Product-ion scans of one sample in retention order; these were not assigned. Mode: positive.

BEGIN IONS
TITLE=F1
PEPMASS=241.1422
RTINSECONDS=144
95.082 70
99.082 75
103.055 77
125.036 83
125.089 63
129.058 69
140.105 63
143.102 77
147.112 64
151.034 64
157.970 57
162.061 94
163.083 75
181.073 69
181.110 81
183.096 74
192.106 79
195.068 80
207.137 154
218.069 83
223.070 63
223.097 66
224.144 61
225.027 62
225.149 107
226.133 63
233.090 62
241.142 999
END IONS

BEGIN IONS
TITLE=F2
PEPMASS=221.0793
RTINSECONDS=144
95.084 206
107.086 198
125.058 252
135.040 202
141.089 217
142.063 210
145.084 217
157.061 252
169.080 183
171.099 202
176.118 145
179.064 153
180.947 118
181.089 263
183.073 271
183.106 168
188.081 206
192.076 160
194.009 126
200.000 187
201.061 202
203.131 191
204.003 141
207.864 149
208.079 271
210.082 221
212.092 206
221.076 999
END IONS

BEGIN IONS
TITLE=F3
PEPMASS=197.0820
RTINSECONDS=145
95.051 191
98.975 211
100.055 299
114.940 235
119.090 264
120.033 206
125.062 274
137.056 299
139.078 279
140.052 274
151.037 764
151.072 215
151.100 230
152.041 225
155.066 362
156.005 235
156.978 264
157.098 279
162.104 250
167.969 201
174.069 260
174.968 215
179.071 323
179.102 225
179.142 362
181.083 279
182.054 289
197.080 999
END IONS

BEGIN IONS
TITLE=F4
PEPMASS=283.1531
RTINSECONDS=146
109.064 82
110.068 84
115.070 84
127.080 92
129.051 118
129.094 92
149.057 82
153.058 87
163.073 87
174.095 89
181.025 99
208.039 97
209.079 100
216.055 100
222.064 89
229.137 118
232.104 123
239.148 95
241.110 87
243.234 100
247.250 100
251.097 127
255.093 92
258.083 97
265.103 100
265.141 168
275.072 84
283.153 999
END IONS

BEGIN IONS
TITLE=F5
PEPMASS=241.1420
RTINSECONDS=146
95.047 79
99.040 76
99.080 85
112.096 84
119.088 82
123.078 69
125.094 69
127.076 76
139.052 104
145.043 68
149.096 71
159.085 82
160.113 76
161.132 84
165.090 109
177.038 77
181.057 115
181.191 69
187.089 69
189.136 106
195.068 145
207.030 96
207.136 80
223.100 71
223.128 203
225.159 85
239.035 72
241.141 999
END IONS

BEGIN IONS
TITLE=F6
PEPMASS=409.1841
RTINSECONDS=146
93.072 113
107.037 125
113.040 111
121.104 119
124.047 131
127.040 129
130.054 119
209.092 99
211.061 89
211.096 93
223.090 125
225.105 115
238.119 87
239.084 113
248.141 97
261.043 117
277.159 209
278.174 276
307.037 105
329.682 125
334.182 117
335.110 87
341.229 109
365.198 101
367.708 103
381.008 117
407.178 141
409.185 999
END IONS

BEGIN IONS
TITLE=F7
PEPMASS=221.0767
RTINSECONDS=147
99.048 620
112.021 555
131.085 324
137.020 462
139.071 342
139.962 472
149.044 407
154.094 500
154.134 407
162.982 370
164.073 481
169.072 462
171.980 435
174.963 407
175.071 546
176.964 407
178.078 481
181.046 462
181.992 546
182.057 444
184.112 407
189.139 500
192.092 426
202.043 583
203.066 361
204.071 647
213.077 518
221.078 999
END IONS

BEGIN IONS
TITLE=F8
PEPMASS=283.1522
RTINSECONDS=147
101.061 60
123.043 60
123.078 61
129.053 62
147.078 60
149.098 66
175.113 61
176.110 61
182.100 60
183.099 57
210.076 62
211.058 61
223.064 83
225.116 67
229.120 62
233.212 59
235.137 60
238.159 73
243.231 73
247.141 65
249.151 104
257.093 59
263.027 58
264.042 70
265.139 121
266.149 115
267.157 69
283.151 999
END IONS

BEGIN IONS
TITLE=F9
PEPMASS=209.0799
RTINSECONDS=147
84.966 118
95.048 184
97.991 174
107.082 112
109.064 158
125.065 142
134.034 158
139.113 128
149.064 198
150.094 110
151.107 96
153.058 134
153.089 158
160.986 118
164.089 110
166.127 115
168.958 160
175.116 211
181.089 115
185.991 93
191.069 166
191.103 200
193.045 125
193.089 142
193.129 187
198.080 192
203.012 219
209.080 999
END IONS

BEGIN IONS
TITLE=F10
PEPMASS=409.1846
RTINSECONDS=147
124.039 123
137.064 154
168.077 126
177.126 180
184.039 157
194.089 149
196.052 138
205.096 166
209.081 132
211.090 154
219.022 174
221.077 143
231.135 140
237.115 138
251.132 171
268.078 199
278.161 166
291.120 140
321.063 135
339.078 135
356.270 146
367.041 140
386.040 123
393.217 143
407.010 146
407.186 126
407.201 149
409.185 999
END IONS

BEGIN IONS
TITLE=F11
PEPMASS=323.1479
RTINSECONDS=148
109.066 279
131.110 254
135.084 188
149.059 221
150.059 315
165.090 188
172.082 254
193.145 258
195.102 192
199.031 168
202.046 221
207.116 250
209.081 258
219.176 188
226.142 201
251.072 184
265.103 197
268.201 217
275.072 221
281.076 180
282.058 201
282.134 172
283.111 192
290.028 184
305.138 229
307.158 201
309.091 192
323.146 999
END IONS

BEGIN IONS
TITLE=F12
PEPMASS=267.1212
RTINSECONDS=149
89.057 229
95.084 251
113.062 177
121.086 206
123.043 140
123.083 192
124.078 192
147.102 155
159.085 243
159.122 192
165.097 177
177.136 214
180.110 203
184.052 280
187.124 269
192.128 206
209.073 236
209.128 254
210.085 166
221.178 188
223.091 195
232.101 170
233.145 140
242.121 203
244.748 229
249.073 177
250.114 184
267.120 999
END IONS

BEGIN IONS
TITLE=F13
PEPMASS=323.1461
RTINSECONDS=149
95.047 186
111.041 219
136.080 173
137.027 173
146.049 183
149.064 176
167.108 212
175.039 169
179.096 169
181.121 202
183.098 169
192.106 173
199.000 176
227.209 186
237.072 173
249.185 173
250.076 232
265.110 312
266.096 199
287.124 183
293.137 176
298.707 252
305.032 229
305.153 183
314.242 212
319.037 239
321.127 282
323.145 999
END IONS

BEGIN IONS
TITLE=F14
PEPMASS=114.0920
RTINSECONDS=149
74.881 114
114.092 999
END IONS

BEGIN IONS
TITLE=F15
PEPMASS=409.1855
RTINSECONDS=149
111.079 113
120.087 83
123.043 85
136.083 121
160.988 116
177.054 97
180.086 90
183.100 92
199.064 87
201.020 113
203.057 85
220.087 87
223.112 125
241.091 90
247.941 87
250.077 87
261.071 93
266.050 87
268.096 123
316.097 83
371.170 88
384.965 92
389.158 121
391.132 128
392.156 106
407.178 133
407.211 125
409.183 999
END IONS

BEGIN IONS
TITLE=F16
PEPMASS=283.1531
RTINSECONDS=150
93.068 53
99.042 52
121.066 70
123.050 45
139.118 57
149.132 89
155.067 45
162.056 74
165.988 47
184.039 52
196.074 48
198.097 55
209.081 51
222.087 46
223.008 49
242.084 47
248.138 47
251.085 108
254.088 71
257.045 49
261.104 64
265.141 138
266.119 54
267.217 46
268.072 46
269.055 49
275.789 47
283.152 999
END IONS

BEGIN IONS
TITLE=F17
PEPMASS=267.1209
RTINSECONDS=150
111.083 255
123.085 229
140.037 323
146.069 265
163.175 354
167.072 375
172.973 333
174.908 255
177.046 265
183.097 291
189.021 245
193.023 307
204.862 245
207.065 333
207.096 552
209.085 317
213.121 239
219.105 271
223.058 276
223.136 276
225.015 271
231.104 307
233.178 255
245.160 317
249.175 396
250.158 239
265.136 229
267.121 999
END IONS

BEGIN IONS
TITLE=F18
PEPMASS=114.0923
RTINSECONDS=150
87.061 142
99.010 186
114.092 999
END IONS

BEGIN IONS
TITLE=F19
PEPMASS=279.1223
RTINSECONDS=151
89.059 243
113.068 387
117.053 399
125.094 294
141.096 271
148.945 318
149.096 254
164.114 323
165.051 375
169.108 347
171.115 387
179.072 277
190.062 289
192.982 248
211.128 237
221.083 306
236.120 283
239.001 231
242.097 335
243.070 468
243.116 294
243.154 231
249.042 294
257.109 352
261.213 312
263.163 277
276.080 370
279.123 999
END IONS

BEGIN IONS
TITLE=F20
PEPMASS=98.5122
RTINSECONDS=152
80.996 352
88.024 437
98.511 999
END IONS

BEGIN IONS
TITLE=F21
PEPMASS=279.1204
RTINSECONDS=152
98.985 379
115.119 568
123.080 439
124.086 551
135.008 336
137.139 534
141.089 396
149.020 542
162.058 422
163.071 500
174.087 422
175.113 370
181.083 456
189.128 465
191.068 431
198.021 551
207.144 431
215.131 362
239.130 388
243.127 405
243.165 517
251.081 508
259.097 620
261.165 396
261.226 344
269.123 370
277.106 474
279.121 999
END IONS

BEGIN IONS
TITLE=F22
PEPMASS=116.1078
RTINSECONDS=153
99.038 107
99.078 94
113.965 159
116.108 999
END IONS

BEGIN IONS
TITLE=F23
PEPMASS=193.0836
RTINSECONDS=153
97.995 701
118.967 610
125.058 597
142.970 376
146.969 714
149.928 467
161.064 675
162.048 999
165.008 454
165.130 675
172.090 934
174.058 778
176.081 467
176.118 766
177.123 649
184.047 675
185.096 792
189.021 325
END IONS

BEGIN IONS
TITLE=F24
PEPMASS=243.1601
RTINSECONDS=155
93.070 478
99.080 794
107.051 452
109.066 512
109.101 444
122.067 470
131.084 478
139.078 538
141.094 538
143.104 615
155.072 427
161.094 444
183.096 692
189.092 435
196.135 495
197.067 435
199.005 521
202.145 495
208.142 410
209.082 589
210.071 589
211.026 555
223.106 495
225.148 999
230.053 512
232.061 461
235.097 444
235.118 444
END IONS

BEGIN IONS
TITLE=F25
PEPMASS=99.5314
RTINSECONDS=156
80.010 553
87.007 839
88.001 627
88.027 999
END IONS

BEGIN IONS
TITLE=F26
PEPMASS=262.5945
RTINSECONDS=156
85.032 224
95.047 135
109.066 147
117.071 150
119.080 142
121.096 147
145.089 170
159.103 142
170.119 155
171.129 147
179.030 158
191.065 168
193.098 142
199.120 219
200.981 155
209.116 142
209.151 160
221.154 180
228.128 140
233.075 147
243.130 153
243.185 153
244.153 173
245.113 140
245.152 153
251.081 999
252.098 175
260.098 168
END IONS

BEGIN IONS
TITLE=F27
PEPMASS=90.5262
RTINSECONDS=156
79.022 543
81.516 106
82.392 162
88.023 999
88.037 381
90.525 443
END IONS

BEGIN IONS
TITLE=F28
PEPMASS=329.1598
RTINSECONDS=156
107.049 747
108.054 251
121.051 205
145.043 205
147.044 340
147.081 230
149.094 999
153.090 223
162.063 358
167.142 213
173.060 308
173.094 202
175.796 202
180.097 209
197.112 198
199.154 191
204.057 198
211.090 237
213.116 191
233.082 354
234.119 223
242.047 234
244.073 248
245.128 202
283.131 195
285.275 205
311.117 195
311.198 195
END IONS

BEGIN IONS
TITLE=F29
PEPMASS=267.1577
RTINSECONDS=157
95.085 72
98.985 73
99.044 75
111.117 70
125.136 78
137.062 73
146.109 78
167.103 74
167.160 87
171.148 84
181.129 84
191.106 80
195.101 135
197.102 78
199.081 80
203.076 80
209.105 73
222.090 82
225.107 75
231.137 74
237.115 82
246.117 74
249.113 456
249.963 72
250.147 80
251.170 117
253.034 82
267.155 999
END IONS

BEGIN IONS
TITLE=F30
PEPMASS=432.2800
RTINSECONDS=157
86.100 280
101.062 222
133.086 401
135.045 351
145.072 272
153.085 259
165.090 213
177.110 405
181.041 276
205.042 222
207.104 230
249.120 481
250.042 222
253.950 222
280.082 217
287.090 222
291.124 251
317.110 289
331.075 230
334.142 242
343.077 251
363.264 251
395.201 238
406.653 251
415.194 242
415.259 786
416.265 343
432.274 999
END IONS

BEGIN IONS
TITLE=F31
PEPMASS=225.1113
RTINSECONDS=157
85.027 211
95.086 275
97.066 307
99.052 211
100.047 275
107.057 362
109.066 298
114.953 325
117.060 358
126.970 399
129.998 211
137.095 247
139.990 238
149.094 243
151.031 206
153.095 206
161.967 211
165.087 266
166.137 229
178.084 307
179.110 312
181.116 247
207.107 238
207.127 238
209.157 284
211.119 211
218.113 261
225.113 999
END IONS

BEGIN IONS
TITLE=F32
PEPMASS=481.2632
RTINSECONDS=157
123.045 76
137.061 158
138.063 76
149.093 82
168.131 79
195.069 94
235.100 79
236.093 82
237.088 73
239.125 137
251.091 86
251.124 79
253.091 75
253.141 79
255.115 75
267.107 80
281.137 109
284.060 95
293.011 82
293.161 80
297.161 73
303.127 91
311.149 80
320.108 75
364.149 87
445.266 90
461.307 84
481.261 999
END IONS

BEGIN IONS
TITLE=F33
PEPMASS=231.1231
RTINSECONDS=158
85.941 715
97.987 362
111.089 491
123.076 405
141.097 534
145.062 439
148.084 396
153.095 370
157.086 482
167.075 422
167.144 431
170.090 362
173.057 396
177.089 500
179.064 766
184.163 439
185.080 456
195.102 999
197.120 422
202.120 491
206.978 482
211.102 637
213.117 525
213.145 388
214.140 405
215.134 396
215.155 663
219.807 508
END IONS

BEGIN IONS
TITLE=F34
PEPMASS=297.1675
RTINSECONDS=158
107.051 252
111.119 226
131.046 326
132.059 200
143.109 211
149.052 348
151.048 226
160.996 233
161.059 240
173.068 200
173.094 204
181.049 444
187.075 266
193.167 222
203.069 333
232.028 222
233.115 266
234.996 222
235.131 204
239.236 385
245.123 215
250.061 222
251.138 218
253.104 200
257.242 285
278.084 207
281.173 215
297.168 999
END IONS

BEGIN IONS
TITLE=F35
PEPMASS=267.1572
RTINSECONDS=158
85.071 70
95.087 64
101.069 74
109.104 77
111.115 70
132.985 86
159.084 180
167.113 77
171.052 84
188.080 68
202.060 72
203.139 72
204.079 100
209.126 70
215.082 66
218.090 77
219.096 77
233.078 82
233.148 70
237.107 99
239.235 69
245.016 70
249.051 74
249.111 999
250.119 238
251.133 136
251.179 69
267.157 717
END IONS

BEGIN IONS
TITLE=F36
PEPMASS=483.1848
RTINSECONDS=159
129.103 57
137.060 120
166.119 58
174.064 50
178.080 54
207.101 55
211.079 48
223.094 50
237.097 49
247.085 50
250.108 57
253.094 55
268.162 49
270.153 71
283.152 139
295.155 52
297.121 86
298.116 50
303.075 83
315.082 51
328.130 55
373.047 54
379.184 50
422.218 50
436.204 50
439.039 59
481.262 835
483.181 999
END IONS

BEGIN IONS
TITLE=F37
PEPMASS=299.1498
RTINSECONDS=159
82.087 313
85.100 329
132.050 329
135.078 346
167.041 390
181.086 357
183.100 329
185.072 362
187.080 307
193.139 357
199.075 686
203.069 571
203.103 401
204.077 307
215.105 324
218.104 368
221.036 329
223.058 307
227.120 467
245.113 999
251.072 368
257.256 434
258.265 313
259.063 373
260.085 346
263.076 675
272.085 571
297.169 708
END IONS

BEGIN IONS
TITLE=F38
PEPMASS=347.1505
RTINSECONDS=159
87.094 521
145.053 530
153.051 583
161.137 592
169.124 530
177.123 495
179.072 504
181.052 530
183.081 937
195.083 610
215.126 575
220.013 504
233.109 504
241.082 469
250.092 645
251.097 486
267.103 583
269.133 495
272.057 539
273.125 663
274.142 583
275.105 592
293.148 495
298.120 530
311.129 999
311.219 504
317.131 628
345.167 539
END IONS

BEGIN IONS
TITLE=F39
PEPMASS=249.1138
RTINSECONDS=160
95.050 91
97.026 87
98.039 91
107.057 90
115.045 77
117.075 79
136.076 76
149.096 72
157.087 83
159.081 112
167.100 72
175.093 92
176.033 74
185.120 79
187.076 115
189.098 72
193.001 76
193.058 158
201.004 126
207.812 86
209.010 78
213.081 87
213.112 112
219.106 115
227.116 87
231.124 169
232.077 99
249.113 999
END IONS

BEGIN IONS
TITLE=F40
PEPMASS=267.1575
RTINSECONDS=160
99.038 60
107.098 68
123.081 69
144.091 64
145.060 84
156.916 63
159.083 158
161.094 72
167.072 61
174.067 72
177.059 62
177.094 62
187.072 112
203.137 67
205.085 102
207.101 106
209.117 67
210.157 67
221.077 62
231.095 62
233.054 68
238.105 79
245.088 68
249.114 799
249.144 77
250.114 176
250.190 61
267.158 999
END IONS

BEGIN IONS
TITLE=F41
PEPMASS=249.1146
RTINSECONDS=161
111.082 220
131.089 82
139.072 102
145.065 81
157.084 169
159.000 93
159.052 106
159.077 116
161.096 81
165.085 86
167.106 102
170.070 86
173.091 82
174.067 91
175.099 127
185.055 173
187.077 156
188.064 82
189.040 88
199.078 196
201.942 106
204.077 196
205.092 176
213.113 560
214.120 100
231.122 435
241.160 92
249.114 999
END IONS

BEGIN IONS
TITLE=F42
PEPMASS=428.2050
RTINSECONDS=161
97.103 117
104.107 445
125.000 98
139.073 95
169.082 93
173.070 89
176.081 93
178.086 89
181.049 119
184.072 533
189.087 89
196.079 99
201.083 98
215.137 89
217.999 104
219.107 90
227.131 89
242.075 96
253.151 99
259.040 87
291.053 113
299.097 126
308.130 90
365.168 113
397.102 87
400.042 95
419.161 93
428.205 999
END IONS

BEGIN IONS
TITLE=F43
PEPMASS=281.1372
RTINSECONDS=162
97.066 317
115.096 250
120.074 270
149.064 333
153.056 250
162.028 291
179.107 317
181.076 333
184.104 245
201.091 297
208.045 265
210.028 265
211.044 276
219.111 250
219.140 250
221.048 323
221.104 245
221.122 312
221.154 245
223.127 312
227.128 312
228.092 343
229.163 297
231.056 307
237.128 333
265.142 260
278.131 343
281.136 999
END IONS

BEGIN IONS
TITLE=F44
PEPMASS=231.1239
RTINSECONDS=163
81.073 149
96.053 191
111.082 141
112.097 131
118.087 146
121.065 139
129.096 162
130.969 144
145.007 139
153.049 125
153.090 144
157.087 340
162.056 146
168.108 139
169.056 136
171.107 131
174.061 136
175.095 125
178.057 144
184.171 201
185.174 162
190.128 131
203.052 125
212.968 141
213.113 254
214.116 125
215.085 157
231.123 999
END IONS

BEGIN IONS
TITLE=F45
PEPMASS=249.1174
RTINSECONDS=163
97.062 137
111.082 284
129.094 152
131.082 152
139.080 142
139.894 144
143.013 174
144.041 157
157.087 396
161.100 142
173.056 159
175.097 249
185.069 140
185.116 286
188.075 142
189.095 197
189.117 167
192.073 159
195.110 167
203.126 152
207.062 162
213.110 999
214.114 346
217.082 137
217.107 204
230.095 147
231.124 832
232.123 154
END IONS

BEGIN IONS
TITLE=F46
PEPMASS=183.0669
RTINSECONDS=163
83.926 226
95.047 188
95.084 216
97.976 178
108.032 388
113.969 185
119.082 207
123.047 296
123.078 188
125.056 175
127.078 194
135.047 172
139.983 162
140.050 255
140.988 194
141.959 181
153.056 175
155.071 843
160.076 178
161.019 181
161.122 188
162.048 213
163.936 200
164.967 162
165.057 347
165.095 191
167.098 169
183.064 999
END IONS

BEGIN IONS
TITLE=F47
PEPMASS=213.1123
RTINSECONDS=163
99.009 305
115.068 247
119.084 213
125.060 222
127.110 196
132.089 322
133.102 251
143.998 234
154.123 355
161.009 209
163.074 268
163.093 272
167.071 309
169.051 242
169.077 401
171.068 230
172.132 213
179.107 230
182.062 242
189.100 217
192.032 268
195.098 205
195.137 226
196.107 222
203.035 226
205.059 205
211.264 192
213.111 999
END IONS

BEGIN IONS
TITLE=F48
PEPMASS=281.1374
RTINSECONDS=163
118.096 226
131.101 190
133.098 212
134.103 216
139.080 241
141.052 190
153.169 194
155.069 255
157.056 219
179.110 208
180.147 255
183.095 198
189.062 298
193.120 194
197.106 183
204.074 237
213.051 219
219.023 187
223.088 316
234.110 226
239.133 201
251.091 219
251.157 187
262.108 187
263.131 219
265.113 234
273.132 237
281.135 999
END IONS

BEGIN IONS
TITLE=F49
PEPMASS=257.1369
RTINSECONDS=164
89.063 39
99.048 95
112.086 41
121.062 54
130.943 48
142.064 48
147.076 43
147.122 38
153.103 41
163.027 38
163.110 48
167.111 41
171.096 42
181.094 40
183.057 41
195.030 38
196.107 40
197.077 114
199.095 46
199.137 49
201.054 43
204.114 45
211.131 48
222.182 44
231.056 51
239.172 45
248.116 40
257.136 999
END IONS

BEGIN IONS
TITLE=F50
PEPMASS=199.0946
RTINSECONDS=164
86.096 153
93.076 126
97.995 153
111.117 114
123.045 96
135.084 102
137.057 77
137.104 80
139.078 98
139.111 33
140.056 108
141.179 27
153.053 55
155.074 128
158.000 35
158.982 33
159.032 155
163.076 126
165.097 86
169.072 114
174.976 82
181.086 31
184.077 49
187.102 73
194.994 75
199.097 999
END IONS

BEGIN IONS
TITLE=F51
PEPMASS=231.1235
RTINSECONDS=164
105.030 246
107.088 303
121.104 267
126.095 303
131.089 251
150.997 230
157.085 288
157.140 230
158.962 455
161.975 298
167.069 288
169.124 261
171.047 267
173.104 256
174.032 288
184.162 230
191.018 314
200.043 319
203.071 288
212.074 324
213.044 319
213.111 476
214.041 246
214.088 272
215.120 241
218.893 303
223.093 669
231.121 999
END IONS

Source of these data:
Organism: Homo sapiens
MS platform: maXis
This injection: extract: ethanol-water (1:1); material: phone surface swab; method: maXis Impact, ESI positive; time: 4 months after first collection (Time2)
Study: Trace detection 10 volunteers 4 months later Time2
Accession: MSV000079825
